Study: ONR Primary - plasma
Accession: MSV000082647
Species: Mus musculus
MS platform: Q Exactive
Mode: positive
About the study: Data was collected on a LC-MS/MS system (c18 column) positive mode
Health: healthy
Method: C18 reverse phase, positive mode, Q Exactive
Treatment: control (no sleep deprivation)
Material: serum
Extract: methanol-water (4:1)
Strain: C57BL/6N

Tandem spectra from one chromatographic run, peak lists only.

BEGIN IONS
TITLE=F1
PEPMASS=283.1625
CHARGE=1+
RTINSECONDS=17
283.1628 123
167.0872 41
166.0840 999
164.9191 49
150.0775 212
140.0682 538
96.9218 48
82.9451 55
80.9481 114
END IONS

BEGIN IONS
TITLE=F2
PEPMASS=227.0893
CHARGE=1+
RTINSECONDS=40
227.0890 999
210.0430 62
205.0384 194
203.0006 203
187.0284 402
172.0047 55
163.0024 72
113.9637 157
72.9376 198
70.9583 198
END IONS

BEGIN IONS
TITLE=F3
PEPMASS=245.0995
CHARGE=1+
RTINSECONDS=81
245.0995 999
174.9852 57
154.0787 59
136.9042 75
113.9639 144
85.0285 82
84.9599 118
END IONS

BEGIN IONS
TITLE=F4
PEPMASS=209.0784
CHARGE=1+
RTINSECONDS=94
209.0792 165
186.9201 121
178.0865 105
167.0123 46
150.0919 47
149.0596 118
143.9967 247
125.9863 235
102.9701 96
84.9598 999
END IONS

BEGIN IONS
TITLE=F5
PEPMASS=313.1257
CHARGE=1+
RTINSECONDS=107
313.1263 999
290.8790 278
272.8679 247
266.9121 72
248.9022 139
174.9003 105
118.1124 60
90.0709 60
84.9599 105
END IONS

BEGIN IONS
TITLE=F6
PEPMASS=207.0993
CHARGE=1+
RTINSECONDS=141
207.0992 135
184.9691 49
167.0131 67
143.9970 232
125.9863 297
102.9703 115
84.9599 999
END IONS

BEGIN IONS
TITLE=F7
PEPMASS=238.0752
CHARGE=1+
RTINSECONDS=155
238.0748 207
233.0696 262
215.0593 999
214.9149 77
206.1182 252
197.0487 131
178.1228 40
134.9039 83
59.0496 222
END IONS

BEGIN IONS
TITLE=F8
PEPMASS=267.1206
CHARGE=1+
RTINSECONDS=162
267.1207 999
245.0314 249
220.9059 80
216.8919 75
178.0862 109
134.0969 80
116.0709 94
84.9599 153
70.0655 77
69.0452 86
END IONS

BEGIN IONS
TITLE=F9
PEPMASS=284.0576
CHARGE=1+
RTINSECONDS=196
284.0576 242
261.0419 999
243.0313 148
187.0052 101
89.0597 76
END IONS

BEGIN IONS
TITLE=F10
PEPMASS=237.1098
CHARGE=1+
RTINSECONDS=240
237.1098 999
209.1176 70
191.0227 67
173.0113 85
172.9773 73
135.1169 85
95.0856 90
93.0701 70
81.0702 61
69.0452 77
END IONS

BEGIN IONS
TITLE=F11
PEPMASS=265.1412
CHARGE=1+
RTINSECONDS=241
265.1414 999
246.1497 222
233.1728 62
232.1693 195
232.1331 89
218.1542 84
164.0788 69
95.0854 86
93.0699 105
81.0700 56
END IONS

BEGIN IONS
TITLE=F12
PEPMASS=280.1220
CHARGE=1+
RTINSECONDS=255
280.1227 241
275.1165 185
257.1062 999
239.0955 125
END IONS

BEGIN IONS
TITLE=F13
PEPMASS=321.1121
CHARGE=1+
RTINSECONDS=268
304.2261 113
298.0954 124
280.0855 380
275.0801 517
257.1063 95
257.0694 999
219.0177 134
201.0074 446
182.9967 231
56.9653 53
END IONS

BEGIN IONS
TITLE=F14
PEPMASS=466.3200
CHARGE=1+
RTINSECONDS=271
466.3167 999
324.8655 41
320.2559 144
305.2117 59
302.2473 544
287.1986 54
80.9472 31
76.1098 37
END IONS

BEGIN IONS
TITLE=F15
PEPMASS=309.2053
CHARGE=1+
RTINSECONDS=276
309.2033 999
291.1960 98
286.9315 56
270.7545 56
135.0804 52
123.0796 54
119.0855 81
109.1015 68
95.0854 68
81.0700 72
END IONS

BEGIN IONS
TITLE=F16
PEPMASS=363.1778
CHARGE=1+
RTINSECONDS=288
363.1775 999
340.1418 65
322.1341 85
317.1273 308
299.1159 478
281.1050 86
269.7521 43
257.9277 53
152.0566 43
104.8950 43
END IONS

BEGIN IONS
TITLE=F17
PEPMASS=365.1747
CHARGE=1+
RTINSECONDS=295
342.1582 164
324.1482 280
319.1427 999
307.2709 142
301.1319 976
283.1212 390
265.1100 69
262.2137 96
240.2327 70
126.0526 173
END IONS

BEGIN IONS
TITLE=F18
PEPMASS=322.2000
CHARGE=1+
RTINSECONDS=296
304.2260 49
303.2502 136
290.2118 40
138.0220 999
120.0113 93
END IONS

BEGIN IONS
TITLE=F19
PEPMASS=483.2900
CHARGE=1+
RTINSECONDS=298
483.2927 999
475.7432 44
443.1582 46
337.2050 173
319.1939 203
259.7312 42
END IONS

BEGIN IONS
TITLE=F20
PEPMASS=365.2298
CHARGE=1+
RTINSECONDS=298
365.2299 999
325.1694 135
206.9283 111
99.9908 62
END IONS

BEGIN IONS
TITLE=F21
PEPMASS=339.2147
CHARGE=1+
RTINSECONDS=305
339.2137 999
150.8994 59
84.9602 118
69.0750 52
67.0546 70
END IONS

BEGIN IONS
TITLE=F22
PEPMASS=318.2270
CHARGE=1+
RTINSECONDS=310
277.1767 484
230.8813 999
153.9357 468
109.1011 485
84.9600 720
81.0702 723
END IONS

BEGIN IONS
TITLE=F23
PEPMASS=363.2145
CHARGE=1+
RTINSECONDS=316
363.2137 999
323.1528 45
317.1823 150
189.9085 38
165.8108 39
152.0568 41
141.0961 36
81.0702 41
END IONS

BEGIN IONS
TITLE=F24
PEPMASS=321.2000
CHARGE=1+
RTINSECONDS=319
321.2035 999
302.2116 30
289.2354 324
288.2318 720
263.1613 101
260.2368 121
END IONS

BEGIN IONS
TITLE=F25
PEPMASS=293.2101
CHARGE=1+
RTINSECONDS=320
293.2061 999
275.2003 171
151.1118 148
109.0647 128
99.0441 113
95.0855 157
95.0492 243
93.0699 89
84.9599 85
81.0701 96
END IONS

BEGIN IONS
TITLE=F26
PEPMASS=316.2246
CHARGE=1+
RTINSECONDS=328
316.2253 999
275.1429 44
254.2484 80
93.0699 42
83.0856 61
81.0704 63
64.9099 33
END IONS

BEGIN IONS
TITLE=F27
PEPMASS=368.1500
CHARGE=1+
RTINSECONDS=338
348.0819 271
281.1979 232
85.0286 999
77.9101 195
71.8815 213
65.0234 271
56.9654 332
50.0205 180
END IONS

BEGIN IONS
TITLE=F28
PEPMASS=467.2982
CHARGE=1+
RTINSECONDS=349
467.2985 999
232.1290 22
184.0734 24
127.1267 17
104.1070 37
81.8736 20
59.0496 25
END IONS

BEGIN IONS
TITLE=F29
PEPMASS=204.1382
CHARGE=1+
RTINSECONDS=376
204.1384 932
154.9902 286
131.9743 290
121.9579 157
113.9637 999
72.9374 74
END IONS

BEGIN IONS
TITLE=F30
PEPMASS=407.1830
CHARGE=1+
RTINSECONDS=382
407.1831 999
384.1598 42
366.1725 118
344.1644 10
343.1561 223
326.1484 30
325.1456 214
323.1307 35
129.0522 20
END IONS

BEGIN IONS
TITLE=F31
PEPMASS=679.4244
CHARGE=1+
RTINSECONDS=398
400.2159 82
382.2054 217
377.1999 59
360.1931 70
359.1893 719
342.1820 101
341.1787 999
END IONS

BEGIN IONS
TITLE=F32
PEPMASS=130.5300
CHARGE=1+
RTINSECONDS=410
113.9637 360
111.0202 54
110.0200 208
99.0137 41
94.0119 68
88.0043 158
87.0041 999
77.9989 310
END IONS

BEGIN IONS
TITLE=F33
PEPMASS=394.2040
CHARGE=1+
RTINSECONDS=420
394.2030 461
385.2018 54
377.3043 56
372.1909 121
371.1879 999
354.1812 130
353.1773 977
351.1610 223
81.0701 44
END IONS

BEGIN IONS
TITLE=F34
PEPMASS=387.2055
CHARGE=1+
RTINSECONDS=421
387.2070 114
365.2272 54
346.1417 180
341.1999 134
326.2033 106
308.1892 219
303.1838 489
286.1774 77
285.1734 999
267.1625 170
END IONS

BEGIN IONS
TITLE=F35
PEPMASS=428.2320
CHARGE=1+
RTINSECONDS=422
428.2347 68
387.2054 321
341.1998 193
326.2001 110
324.3256 79
308.1891 214
303.1838 566
286.1765 59
285.1733 999
267.1619 158
END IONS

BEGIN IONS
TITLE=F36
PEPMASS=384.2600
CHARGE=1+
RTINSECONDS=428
361.2307 110
349.2900 45
348.2872 999
344.1412 82
343.2202 193
84.9599 44
81.0338 56
END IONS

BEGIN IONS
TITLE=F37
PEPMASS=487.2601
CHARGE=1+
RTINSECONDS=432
487.2657 133
451.2952 104
450.2909 402
449.2877 999
103.0849 57
52.9644 45
END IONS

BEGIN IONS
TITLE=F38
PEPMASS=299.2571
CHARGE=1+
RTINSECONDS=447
299.2607 631
109.1011 682
97.1013 575
95.0854 883
85.1013 617
83.0856 674
81.0700 925
71.0859 841
69.0703 771
57.0704 999
END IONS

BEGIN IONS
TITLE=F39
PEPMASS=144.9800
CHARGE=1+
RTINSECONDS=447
144.9821 155
121.9661 999
103.9555 183
62.9294 230
END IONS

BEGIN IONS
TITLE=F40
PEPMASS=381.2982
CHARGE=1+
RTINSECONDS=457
381.2941 557
359.0251 61
358.2280 171
341.2200 66
340.2162 999
335.2374 70
312.2206 705
145.0430 344
129.0479 303
84.9599 460
END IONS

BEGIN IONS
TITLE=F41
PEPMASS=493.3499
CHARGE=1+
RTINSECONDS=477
493.3469 999
439.7560 21
406.2133 30
369.9292 25
364.1750 25
363.1693 97
251.0452 39
239.1238 23
211.0942 427
67.0542 23
END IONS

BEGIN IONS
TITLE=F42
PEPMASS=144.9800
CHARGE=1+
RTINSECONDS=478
144.9821 142
121.9661 999
103.9556 214
62.9295 229
END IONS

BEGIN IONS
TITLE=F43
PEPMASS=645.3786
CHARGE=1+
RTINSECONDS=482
326.2193 43
325.2160 389
261.1483 255
218.1257 71
217.1225 999
175.1116 95
161.0598 378
57.0703 62
END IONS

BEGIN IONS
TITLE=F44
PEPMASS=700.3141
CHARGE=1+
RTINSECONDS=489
700.3160 103
660.2909 186
659.2874 999
59.0496 43
END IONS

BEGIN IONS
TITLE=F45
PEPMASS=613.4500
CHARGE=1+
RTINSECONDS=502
613.4438 962
577.3694 45
336.2220 59
335.2188 999
95.0856 49
81.0704 44
59.0496 99
END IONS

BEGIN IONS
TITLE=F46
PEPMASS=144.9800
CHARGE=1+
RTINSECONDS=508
144.9822 133
121.9661 999
103.9556 235
62.9295 237
END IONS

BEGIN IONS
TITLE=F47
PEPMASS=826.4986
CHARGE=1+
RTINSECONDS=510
826.5016 226
476.2195 69
446.1722 122
432.1915 178
330.2469 43
329.2426 999
162.9073 106
88.9975 300
62.9822 68
59.0496 84
END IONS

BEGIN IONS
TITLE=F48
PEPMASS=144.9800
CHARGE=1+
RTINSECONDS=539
144.9821 134
121.9661 999
103.9556 249
62.9295 227
END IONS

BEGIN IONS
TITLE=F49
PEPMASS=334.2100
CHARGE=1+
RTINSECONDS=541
287.0263 903
218.0847 825
92.0576 781
91.0545 999
END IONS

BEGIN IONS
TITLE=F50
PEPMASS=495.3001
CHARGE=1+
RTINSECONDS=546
495.3000 999
270.3150 11
203.1808 6
184.0740 7
109.1017 6
104.1072 6
95.0854 14
81.0702 10
71.0856 6
57.0704 5
END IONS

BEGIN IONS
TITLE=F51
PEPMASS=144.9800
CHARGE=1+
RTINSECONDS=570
144.9821 160
121.9661 999
103.9556 194
62.9295 226
END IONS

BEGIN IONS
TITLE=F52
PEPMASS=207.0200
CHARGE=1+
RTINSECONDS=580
207.0177 53
184.0015 90
165.9911 67
156.9908 198
133.9747 215
116.9726 44
115.9641 999
END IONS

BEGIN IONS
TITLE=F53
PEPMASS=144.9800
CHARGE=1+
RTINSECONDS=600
144.9821 157
121.9661 999
103.9556 192
62.9295 224
END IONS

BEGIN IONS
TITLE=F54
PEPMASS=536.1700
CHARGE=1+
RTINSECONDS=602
363.7893 118
318.7922 129
300.0633 108
299.0615 999
281.0514 115
239.0938 218
167.0553 345
149.0451 97
115.9642 331
91.0575 145
END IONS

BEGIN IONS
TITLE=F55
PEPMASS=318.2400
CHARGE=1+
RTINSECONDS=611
318.2412 999
189.9194 57
108.9997 46
END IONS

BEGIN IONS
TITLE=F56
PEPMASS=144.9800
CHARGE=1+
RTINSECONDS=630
144.9821 152
121.9661 999
103.9556 216
62.9295 237
END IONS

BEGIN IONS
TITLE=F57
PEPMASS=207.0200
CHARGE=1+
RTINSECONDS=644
207.0176 52
184.0015 108
165.9909 68
156.9907 215
133.9747 213
115.9641 999
END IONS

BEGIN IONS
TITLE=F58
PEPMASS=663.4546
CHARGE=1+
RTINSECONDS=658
623.8146 54
607.3867 173
551.3300 443
496.2684 69
495.2665 999
439.2051 607
383.1400 501
327.0784 279
59.0497 70
57.0704 99
END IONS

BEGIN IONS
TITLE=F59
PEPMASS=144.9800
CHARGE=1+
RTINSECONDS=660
144.9823 153
121.9663 999
103.9557 198
62.9295 222
END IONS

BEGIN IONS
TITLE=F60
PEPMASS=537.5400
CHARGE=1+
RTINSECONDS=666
537.5393 56
348.6613 42
299.3051 205
283.2830 70
282.2789 999
281.2949 320
236.1493 42
117.9596 73
115.9642 59
END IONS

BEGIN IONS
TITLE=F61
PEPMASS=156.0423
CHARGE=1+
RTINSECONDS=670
156.0421 999
133.9743 120
130.0629 130
115.9641 596
114.0167 62
113.9635 35
92.9484 30
91.0005 117
74.9378 151
74.0967 138
END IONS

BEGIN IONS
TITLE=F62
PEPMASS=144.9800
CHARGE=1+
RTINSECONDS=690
144.9821 150
121.9661 999
103.9556 221
62.9295 225
END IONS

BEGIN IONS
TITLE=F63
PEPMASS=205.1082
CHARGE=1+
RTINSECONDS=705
205.1087 79
154.9902 288
131.9742 288
113.9637 999
72.9374 79
END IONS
